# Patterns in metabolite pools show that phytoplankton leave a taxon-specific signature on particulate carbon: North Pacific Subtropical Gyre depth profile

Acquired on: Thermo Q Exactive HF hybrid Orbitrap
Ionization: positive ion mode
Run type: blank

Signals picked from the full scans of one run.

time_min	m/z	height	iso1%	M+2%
0.84	183.989	9.7e4	-	-
0.84	142.061	9.0e4	-	-
0.84	166.098	9.0e4	-	-
0.84	163.098	7.0e4	-	-
0.84	280.103	6.4e4	-	-
0.84	123.067	5.1e4	-	-
0.85	170.093	2.7e5	-	-
0.85	188.103	1.0e5	-	-
0.85	217.071	6.7e4	-	-
0.85	273.127	6.1e4	-	-
0.85	151.076	5.6e4	-	-
0.85	214.064	5.0e4	-	-
0.85	155.082	1.1e5	-	-
0.85	339.069	7.2e4	-	-
0.86	161.056	5.7e4	-	-
0.86	180.096	5.1e4	-	-
0.86	171.102	8.9e4	-	-
0.86	183.138	5.3e4	-	-
0.88	199.170	3.2e5	-	-
0.88	134.045	2.9e5	-	-
0.88	93.071	6.1e4	-	-
0.88	515.414	5.3e4	-	-
0.88	447.348	2.9e5	30	-
0.88	391.033	2.2e5	-	-
0.88	111.117	1.5e5	-	-
0.88	226.975	1.4e5	-	-
0.88	185.154	1.3e5	-	-
0.88	157.042	1.2e5	-	-
0.88	113.097	9.7e4	-	-
0.88	368.054	8.4e4	-	-
0.88	151.112	6.6e4	-	-
0.88	135.081	6.3e4	-	-
0.88	137.133	5.2e4	-	-
0.88	173.081	4.9e4	-	-
0.89	212.074	5.2e5	9	-
0.89	168.096	3.8e5	-	-
0.89	109.102	2.0e5	-	-
0.89	215.087	1.8e5	-	-
0.89	136.022	1.7e5	-	-
0.89	159.011	1.6e5	-	-
0.89	223.064	1.4e5	-	-
0.89	107.086	8.8e4	-	-
0.89	181.123	8.6e4	-	-
0.89	119.086	7.3e4	-	-
0.89	150.040	6.8e4	-	-
0.89	120.981	6.4e4	-	-
0.89	223.097	6.2e4	-	-
0.89	155.143	6.2e4	-	-
0.89	354.994	5.6e4	-	-
0.89	135.117	5.3e4	-	-
0.89	122.060	4.8e4	-	-
0.89	519.140	4.8e4	-	-
0.89	187.133	4.7e4	-	-
0.89	212.150	4.1e5	-	-
0.89	219.048	3.6e5	15	-
0.89	182.136	2.7e5	-	-
0.89	97.065	2.1e5	-	-
0.89	127.076	1.8e5	-	-
0.89	125.096	1.3e5	-	-
0.89	157.123	1.2e5	-	-
0.89	101.097	1.2e5	-	-
0.89	129.091	1.1e5	-	-
0.89	111.081	1.1e5	-	-
0.89	127.112	1.1e5	-	-
0.89	161.096	1.1e5	-	-
0.89	248.051	8.4e4	-	-
0.89	137.060	8.0e4	-	-
0.89	197.154	7.8e4	-	-
0.89	195.138	5.8e4	-	-
0.89	177.055	5.3e4	-	-
0.89	173.117	5.1e4	-	-
0.89	167.143	5.0e4	-	-
0.90	124.040	3.2e5	-	-
0.90	131.071	3.1e5	-	-
0.90	125.079	1.8e5	-	-
0.90	166.108	1.7e5	-	-
0.90	91.055	1.2e5	-	-
0.90	149.081	1.1e5	-	-
0.90	102.971	1.0e5	-	-
0.90	173.100	9.5e4	-	-
0.90	90.948	6.4e4	-	-
0.90	165.091	4.6e4	-	-
0.90	104.046	5.1e5	-	-
0.90	130.050	4.7e5	-	-
0.90	132.102	4.4e5	-	-
0.90	186.113	2.1e5	-	-
0.90	220.155	1.9e5	-	-
0.90	227.086	1.5e5	-	-
0.90	191.103	1.2e5	-	-
0.90	138.055	1.2e5	-	-
0.90	123.117	9.1e4	-	-
0.90	129.055	7.3e4	-	-
0.90	152.071	6.5e4	-	-
0.90	138.092	6.1e4	-	-
0.90	157.061	6.0e4	-	-
0.91	116.053	1.1e5	-	-
0.91	117.055	4.9e4	-	-
0.91	305.121	2.5e5	-	-
0.91	235.119	1.3e5	-	-
0.91	331.100	8.3e4	-	-
